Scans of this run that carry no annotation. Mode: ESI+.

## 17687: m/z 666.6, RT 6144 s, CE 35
strong (>30%): 648.7 647.7
medium (5-30%): 609.9 453.7 414.0 630.4 459.7
weak (<5%): 311.4 592.4 610.6

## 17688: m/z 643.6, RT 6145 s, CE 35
strong (>30%): 335.4 625.6 336.5
medium (5-30%): 624.7 597.2 572.6 607.7 601.9 327.4 487.5 562.4 430.7 307.4 308.3 573.4 525.4 371.9 599.2 354.4 253.4 429.4 309.2 356.2 419.2 375.5 270.3 569.2 437.2 511.4 411.3
weak (<5%): 374.2 317.4 339.0 392.4 457.5 581.5

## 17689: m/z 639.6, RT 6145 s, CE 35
strong (>30%): 622.5 621.5 389.2 390.2 612.5 282.3 611.6 371.3 594.7 406.8
medium (5-30%): 369.4 372.3 388.5 407.7 387.3 249.3 370.7 333.0 333.6 203.0 335.4 188.9 529.2 373.3 577.4 345.4 247.3 205.1 559.4 604.6
weak (<5%): 341.6 265.2 426.3 273.2 201.2 360.1

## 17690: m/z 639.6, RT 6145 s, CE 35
strong (>30%): 621.4 389.2 611.5 371.3 406.9
medium (5-30%): 369.4 387.3 373.2
weak (<5%): 249.3 343.2

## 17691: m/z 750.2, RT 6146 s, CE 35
strong (>30%): 731.5 732.6 713.7
medium (5-30%): 679.4 661.2 689.7 695.8 419.5 633.1 376.3 607.5 665.3 647.7 703.9 609.5 563.2 356.7 631.3 677.4 257.0 506.5 333.2 533.6 430.3 295.4 718.3 694.5 499.2 433.4 561.6 619.4 497.2 668.6 687.8 648.7 413.3

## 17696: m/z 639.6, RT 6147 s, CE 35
strong (>30%): 621.5 389.3 611.5 371.3 406.9 620.9
medium (5-30%): 369.2 387.3 390.7 563.3 373.3 205.0
weak (<5%): 429.7 603.7 249.3 271.0 341.2

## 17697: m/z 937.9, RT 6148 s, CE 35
strong (>30%): 417.1
medium (5-30%): 669.0 431.1 435.4 937.9 458.1 449.1 920.0 893.3 447.2 433.2 685.4 415.5 359.3 918.9 572.5
weak (<5%): 859.8

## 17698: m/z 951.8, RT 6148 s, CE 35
strong (>30%): 935.8 431.2
medium (5-30%): 701.4 951.9 862.7 621.0 933.4 683.3 755.4 449.1 747.5 697.6 935.1 503.1 561.1 892.6 907.7 349.5 808.8 465.2 847.6
weak (<5%): 819.4 405.3

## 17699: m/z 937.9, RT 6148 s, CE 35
strong (>30%): 417.2 431.1 435.5
medium (5-30%): 449.1 418.1 685.6 669.4 920.7 670.2 432.1 686.7 433.1 370.7 436.3
weak (<5%): 657.6 676.4 450.2 347.1 608.5 713.2 546.3

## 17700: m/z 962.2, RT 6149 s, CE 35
strong (>30%): 943.8 598.8 464.5 539.5 750.0 517.5 699.8
medium (5-30%): 887.6 930.4 712.7 925.6 791.9 325.1 882.6 613.2 308.6 901.4 945.7 351.2 515.5 303.4 831.6 889.8 818.1 499.4 801.7 608.6 891.9 419.3 759.6 779.7 625.4 773.8 895.0 926.2
weak (<5%): 908.7

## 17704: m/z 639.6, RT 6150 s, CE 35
strong (>30%): 621.6 611.6 389.2 371.3
medium (5-30%): 406.9 369.3 620.7 308.4 249.2 387.2 373.3
weak (<5%): 406.3 429.9 359.3 309.3

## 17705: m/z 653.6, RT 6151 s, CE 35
strong (>30%): 383.3 635.7 384.4 636.6
medium (5-30%): 401.2 389.3 201.1 369.2 355.4 407.0 215.1 371.3 229.1 242.9 333.4 219.2 373.4 388.6 187.1 331.2 356.3 233.1 407.9 402.2 205.1 372.4 370.4 319.2 350.6
weak (<5%): 323.3 216.2 618.4 623.2 390.3 202.2 341.1

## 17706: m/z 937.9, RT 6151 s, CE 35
strong (>30%): 417.1 431.1
medium (5-30%): 435.0 937.9 918.9 685.5 449.2 919.5 289.1 458.2 893.2 653.7 529.2 787.5 450.8
weak (<5%): 705.8 683.3 471.4

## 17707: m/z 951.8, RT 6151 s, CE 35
strong (>30%): 935.9 431.1
medium (5-30%): 701.4 933.1 934.1 755.5 697.6 447.0 891.8 489.2 275.3 767.5
weak (<5%): 328.2 907.6 433.0 445.1 906.6

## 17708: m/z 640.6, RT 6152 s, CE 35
strong (>30%): 622.5 623.6 613.5 391.3 612.4 333.5 372.4 390.2 389.1 371.5
medium (5-30%): 282.3 594.9 406.9 370.4 373.3 407.6 375.3 387.4 581.5 409.0 597.6 565.4 595.8 605.2 545.3 429.4 574.3 247.1 509.5 335.4 420.9 202.2 287.4 563.4 308.3 431.7

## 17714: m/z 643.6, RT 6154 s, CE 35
strong (>30%): 626.4 335.4 336.5
medium (5-30%): 608.7 572.5 556.2 612.3 598.7 463.0 459.3 308.6 550.6 627.6 584.4 337.2 484.5 525.0 448.6 204.2 430.1 491.2 600.0 306.1 577.4 386.4 347.4 271.1 465.4 453.4 309.5 613.7
weak (<5%): 440.4 566.4 411.5 560.8 326.8

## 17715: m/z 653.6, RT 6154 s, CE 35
strong (>30%): 383.3 635.7 636.6 384.3 401.2
medium (5-30%): 389.3 355.3 201.0 341.4 219.0 369.3 215.0 327.1 333.3 406.9 402.3 371.4 205.0 187.0 334.3 233.1 247.2 351.1 190.8 323.1 443.3 265.3 387.3 370.6 373.4 390.3 317.1 299.2 303.2
weak (<5%): 313.3 381.2

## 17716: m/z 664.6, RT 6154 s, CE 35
strong (>30%): 646.6
medium (5-30%): 608.4 334.4

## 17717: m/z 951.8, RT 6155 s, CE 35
strong (>30%): 935.8
medium (5-30%): 431.2 933.9 933.0 701.4 741.6 697.5 447.2 511.6 893.7
weak (<5%): 952.0

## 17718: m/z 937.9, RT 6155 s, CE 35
strong (>30%): 417.1 431.2 685.7
medium (5-30%): 435.2 918.6 449.1 433.0 458.3 434.4 919.6 613.8 669.7 703.2 469.6 279.5 937.9
weak (<5%): 607.5

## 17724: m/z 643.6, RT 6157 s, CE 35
strong (>30%): 626.6 336.3 335.3
medium (5-30%): 528.5 302.2 253.1 556.6 337.5 616.9 459.4 405.3 309.4 474.7 570.0 507.3 493.1 554.7 530.3 464.7 295.1 271.0 447.7 338.6 511.5 470.5 308.2 446.4 503.0 545.4 514.2 230.1 222.5 266.2 510.4 314.4 627.5

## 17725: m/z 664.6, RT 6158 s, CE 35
strong (>30%): 646.7
medium (5-30%): 608.3
weak (<5%): 334.3

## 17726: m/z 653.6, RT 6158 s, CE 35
strong (>30%): 383.3 384.3 635.6
medium (5-30%): 636.7 401.3 201.1 369.2 215.0 389.3 407.0 333.3 402.2 355.3 371.2 219.0 373.3 341.3 229.1 390.3 372.5 319.2 187.0 205.0 190.8 350.8 356.4 271.0 471.4 201.9 374.1 443.4 233.0 285.2
weak (<5%): 243.0 313.3 370.4

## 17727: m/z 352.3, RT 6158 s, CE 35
strong (>30%): 335.2
medium (5-30%): 317.3

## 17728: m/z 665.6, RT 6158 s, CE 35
strong (>30%): 646.7 647.7
medium (5-30%): 334.4

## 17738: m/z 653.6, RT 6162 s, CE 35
strong (>30%): 383.3 635.7 634.9 401.2
medium (5-30%): 201.0 389.3 215.1 355.3 219.0 406.9 369.2 599.6 371.2 229.2 373.1 327.3 317.3 443.4 233.1 190.8 403.2 333.3 271.2 341.2 336.9 205.0
weak (<5%): 203.1 299.2 322.5 313.3 323.3 332.7 285.4 319.2 350.9

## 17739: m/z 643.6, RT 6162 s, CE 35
strong (>30%): 626.5 336.3
medium (5-30%): 627.5 335.5 435.3 595.0 556.7 337.2 566.8 539.4 517.3 411.0 509.2 583.8 553.2 612.1 490.4 478.3 585.1 384.2 570.7 563.2 599.6 264.3 463.6 550.8 575.0 528.7 373.5 276.9 223.1 327.2
weak (<5%): 372.3 285.2 353.5 572.7

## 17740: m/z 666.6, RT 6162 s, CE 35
strong (>30%): 649.7 650.6
medium (5-30%): 626.7 649.1 644.0 625.8 294.7 557.7
weak (<5%): 389.4 647.5

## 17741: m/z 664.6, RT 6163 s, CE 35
strong (>30%): 646.7
medium (5-30%): 608.5
weak (<5%): 334.4

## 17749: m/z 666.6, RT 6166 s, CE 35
strong (>30%): 647.7 648.7
medium (5-30%): 334.3

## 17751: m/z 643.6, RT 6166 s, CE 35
strong (>30%): 335.4 336.4 625.7 564.9 571.5
medium (5-30%): 327.3 596.9 555.4 572.8 293.4 569.5 585.6 597.7 601.4 497.7 379.4 347.0 513.1 624.6 362.0 444.0 583.6 495.2 581.8 301.4 609.1 371.0 527.6 285.5 607.6 391.2 523.6 392.2 549.4 367.2 467.5

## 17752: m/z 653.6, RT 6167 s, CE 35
strong (>30%): 383.4 635.6 634.6 401.2
medium (5-30%): 389.2 355.2 371.3 200.9 215.1 406.8 319.3 229.2 369.4 443.4 599.5 187.1 191.0 333.4 636.6 315.4 327.1 373.1 218.9 247.0 265.2 313.2 205.0 351.0 381.3 233.1
weak (<5%): 323.1 341.2 429.2

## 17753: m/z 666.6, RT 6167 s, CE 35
strong (>30%): 649.8 650.6
medium (5-30%): 626.6 389.5 647.8 310.3 625.7 335.5 644.0 355.3 632.2
weak (<5%): 193.4 269.4 249.1 416.1 311.2 610.7 371.2 507.3

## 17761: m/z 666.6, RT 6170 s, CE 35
strong (>30%): 647.7 648.6
medium (5-30%): 647.1

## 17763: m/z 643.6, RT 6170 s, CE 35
strong (>30%): 335.4 625.5
medium (5-30%): 336.6 626.5 643.5 253.2 333.4 565.0 607.6 415.4 612.9 585.7 392.3 221.8 327.4 615.4 598.8 600.7 283.1
weak (<5%): 555.6 627.5 377.4 527.7 403.4 583.7 475.2 357.4 217.0 572.6 463.5

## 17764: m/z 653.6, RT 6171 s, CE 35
strong (>30%): 383.3 635.6 401.1
medium (5-30%): 201.1 634.7 373.2 389.1 369.2 355.3 215.1 233.0 407.1 187.1 333.4 331.3 285.3 327.3 257.2 371.3 229.2 351.0 443.5 599.8 471.4 418.7 219.1 299.3 289.3 265.4 205.0 313.2 275.3
weak (<5%): 353.3 565.1 359.1 319.3

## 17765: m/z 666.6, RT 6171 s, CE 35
strong (>30%): 649.6 650.5 626.5
medium (5-30%): 644.0 643.3 625.9 633.4 632.6 555.3 639.1 624.7 622.3 557.7 601.3 395.6 415.6 651.5 605.5 422.4 590.8 418.3 419.4 409.7 390.1 313.6 619.6 381.2 508.0 665.0 338.4 407.2 611.9 235.2 228.8 355.5 556.1

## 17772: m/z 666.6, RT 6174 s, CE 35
strong (>30%): 647.7 648.7
weak (<5%): 335.3

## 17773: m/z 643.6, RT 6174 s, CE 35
strong (>30%): 335.4 625.6
medium (5-30%): 336.4 607.7 626.6 443.2 624.4 308.4 513.5 445.3 409.1 499.6
weak (<5%): 393.7 608.5 583.4

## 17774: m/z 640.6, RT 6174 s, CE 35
strong (>30%): 622.5 389.3 282.3 390.4 621.5 333.4 407.8 594.6 406.6
medium (5-30%): 371.3 387.2 388.3 372.3 335.5 369.3 373.4 370.3 612.7 215.0 283.4 311.2 573.3 265.3 218.9 605.3 341.2 233.2 595.4 205.0 374.4 638.6 206.0 284.2 581.8 463.4 201.0

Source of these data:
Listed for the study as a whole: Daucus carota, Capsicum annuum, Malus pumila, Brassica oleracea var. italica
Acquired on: LTQ-FT (Thermo Fisher Scientific)
Sample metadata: organism: Malus pumila; tissue: fruit; isolate: KDRI2022_SE62_KP001
Title: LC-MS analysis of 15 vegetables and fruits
